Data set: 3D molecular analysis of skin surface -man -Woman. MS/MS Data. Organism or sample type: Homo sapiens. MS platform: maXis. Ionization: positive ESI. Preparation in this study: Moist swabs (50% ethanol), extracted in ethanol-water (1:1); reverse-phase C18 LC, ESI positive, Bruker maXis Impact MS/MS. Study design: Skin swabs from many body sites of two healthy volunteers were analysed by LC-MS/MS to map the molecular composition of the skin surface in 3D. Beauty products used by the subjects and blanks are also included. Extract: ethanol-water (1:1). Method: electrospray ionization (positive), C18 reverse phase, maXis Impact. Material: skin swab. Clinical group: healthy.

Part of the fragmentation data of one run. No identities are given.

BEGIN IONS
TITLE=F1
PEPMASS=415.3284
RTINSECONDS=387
297.2770 100
298.2762 31
413.1927 25
413.2516 24
120.0987 21
343.7248 19
372.1669 19
105.9860 19
175.8126 17
413.3647 17
204.1506 16
388.3824 16
109.1002 16
286.3053 16
408.1676 15
185.1263 15
333.2970 15
133.0859 14
END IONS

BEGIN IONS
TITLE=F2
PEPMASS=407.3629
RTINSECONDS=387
405.2498 100
279.0978 79
155.1823 70
320.1747 65
205.0786 60
239.1522 60
349.1419 60
223.0577 59
224.0664 59
171.0766 56
309.1993 55
135.0446 54
284.1710 52
340.1478 52
393.3083 52
387.2498 51
131.0824 45
322.9691 44
END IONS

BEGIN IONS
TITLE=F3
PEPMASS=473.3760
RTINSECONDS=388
471.2682 100
446.2233 59
349.9332 59
221.1154 51
384.1235 51
399.2910 51
144.8345 50
165.0963 50
210.1544 48
356.1441 48
186.0809 47
133.0858 46
333.1740 46
449.9938 46
120.1163 43
357.9567 43
189.1640 42
363.3043 42
END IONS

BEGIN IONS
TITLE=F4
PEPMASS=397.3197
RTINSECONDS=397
271.1517 100
395.2581 36
133.0885 27
171.8012 21
181.0014 21
309.2731 20
291.2385 18
337.9788 18
354.2836 18
363.3270 17
229.0692 17
355.2132 17
91.0571 17
272.1736 17
163.0315 16
321.2228 16
128.1507 15
311.2782 15
END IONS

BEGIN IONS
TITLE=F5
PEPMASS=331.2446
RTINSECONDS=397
261.9967 100
235.0474 92
144.0810 84
235.0749 84
129.0715 79
121.0975 74
205.1016 74
252.7383 74
273.2148 72
265.2116 70
313.2722 67
313.2159 56
271.2315 54
204.8196 48
312.1566 48
116.0571 44
329.1864 44
285.0408 20
END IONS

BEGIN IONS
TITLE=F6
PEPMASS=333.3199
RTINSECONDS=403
207.0983 100
218.1479 84
248.0457 78
151.0936 75
289.1846 73
113.0007 60
153.0993 59
331.2218 56
193.0897 52
227.2381 48
251.1899 44
151.1601 22
END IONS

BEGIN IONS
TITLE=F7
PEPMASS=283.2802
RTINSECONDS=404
240.1425 100
247.1567 93
131.0004 89
91.0609 87
242.2504 75
240.2728 69
125.0917 67
218.1776 51
265.2699 41
259.7401 33
END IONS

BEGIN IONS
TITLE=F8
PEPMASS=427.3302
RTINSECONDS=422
324.3269 100
425.3138 86
265.1597 71
183.0770 70
405.6909 69
142.9366 66
420.0253 66
185.1888 63
210.7634 63
408.1679 63
145.9166 61
346.9615 61
385.1811 61
188.1225 60
290.6930 60
300.1886 60
400.2657 60
207.1330 57
END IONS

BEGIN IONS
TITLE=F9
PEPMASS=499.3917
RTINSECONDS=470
497.3466 100
243.1206 45
134.1575 44
143.1074 40
411.2357 34
165.0853 33
288.1864 32
371.9490 32
199.1199 31
258.1955 31
496.2511 31
497.5745 31
115.0874 30
457.5078 30
177.1100 29
254.1470 29
407.6517 29
472.2984 29
END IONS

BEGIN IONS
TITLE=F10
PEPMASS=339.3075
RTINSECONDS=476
335.9882 100
292.9100 98
321.3124 96
337.3648 94
98.9841 90
169.0527 90
282.2826 88
337.1601 88
170.9625 82
184.2045 82
147.1189 75
226.2020 71
147.9093 69
185.9942 69
213.7530 69
263.2354 67
75.9130 63
79.9232 63
END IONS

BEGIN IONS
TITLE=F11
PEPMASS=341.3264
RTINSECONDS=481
285.2800 100
339.2841 55
282.2561 44
267.2633 43
113.1302 42
250.9007 41
293.1418 41
95.0806 38
268.2674 35
339.3382 32
111.1052 31
174.9963 31
189.8711 31
142.1173 31
224.2429 31
288.9894 30
109.1026 29
311.9533 29
END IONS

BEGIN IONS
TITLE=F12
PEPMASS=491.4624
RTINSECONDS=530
239.1452 100
488.3521 77
488.3470 61
451.3528 49
447.4029 46
341.3454 41
488.8356 38
133.0864 27
151.0946 27
133.0450 23
403.3742 23
178.1164 23
197.2300 22
255.2656 22
425.3687 21
312.9911 20
489.3171 20
489.3617 20
END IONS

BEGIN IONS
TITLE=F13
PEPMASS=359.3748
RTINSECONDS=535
267.2737 100
357.2039 63
287.1514 52
321.2550 52
111.1113 49
324.0934 48
199.1629 44
313.0222 38
END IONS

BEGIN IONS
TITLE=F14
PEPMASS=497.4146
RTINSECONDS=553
494.5256 100
495.0223 73
495.5354 69
495.4225 35
359.1534 33
404.4591 24
315.1003 21
362.9954 21
267.8330 21
361.1509 20
227.0333 20
300.1043 20
441.4479 20
400.3305 19
310.0962 19
393.4782 19
133.1190 18
299.2256 18
END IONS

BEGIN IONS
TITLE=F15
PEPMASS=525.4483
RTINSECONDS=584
393.3440 100
308.2406 94
523.8289 94
501.8103 79
522.9410 79
457.3509 75
270.9915 72
451.6741 72
142.9339 70
435.2632 67
510.8740 66
286.2475 64
466.3322 64
226.9499 63
340.3564 63
522.8731 61
523.8695 61
340.9551 58
END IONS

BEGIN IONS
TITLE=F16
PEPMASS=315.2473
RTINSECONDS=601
257.1867 100
245.1114 79
171.8845 74
135.0075 64
313.2155 60
193.7928 15
END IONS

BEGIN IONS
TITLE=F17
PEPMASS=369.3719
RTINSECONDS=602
147.1090 100
161.1312 73
131.9749 69
117.0669 68
247.2475 65
203.1766 64
119.0802 62
133.1044 61
303.1924 61
205.9632 59
273.2640 59
173.1367 58
109.0982 57
259.2401 57
162.1306 51
95.0830 50
257.2317 50
367.3323 49
END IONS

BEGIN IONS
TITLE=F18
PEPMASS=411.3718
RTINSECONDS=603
388.7838 100
409.1747 96
334.6765 78
409.2149 72
301.1279 67
367.2035 65
409.3276 63
213.1020 43
END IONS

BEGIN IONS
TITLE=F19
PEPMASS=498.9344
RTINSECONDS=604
226.9494 100
362.9267 30
264.1854 25
496.3923 25
377.2740 24
226.9837 20
381.0446 20
463.2789 20
363.9230 17
158.9686 16
270.7893 16
170.9182 15
295.9387 15
476.4227 14
325.8838 10
496.3036 8
END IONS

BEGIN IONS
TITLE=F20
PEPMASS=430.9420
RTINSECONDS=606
226.9492 100
158.9625 19
228.9546 18
345.2209 16
362.9135 15
416.0539 13
429.3802 13
227.9770 13
429.3183 12
77.9182 10
300.0024 10
345.1063 9
387.2657 8
230.1486 5
227.0014 4
245.3079 4
321.9293 2
END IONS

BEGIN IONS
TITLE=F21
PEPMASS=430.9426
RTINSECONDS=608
226.9503 100
158.9647 36
90.9849 25
294.2085 24
429.3428 24
429.2109 22
429.3062 20
428.7327 19
227.9588 17
362.9323 17
387.2607 15
256.2685 14
294.9258 14
429.1779 14
336.7028 14
397.4395 8
END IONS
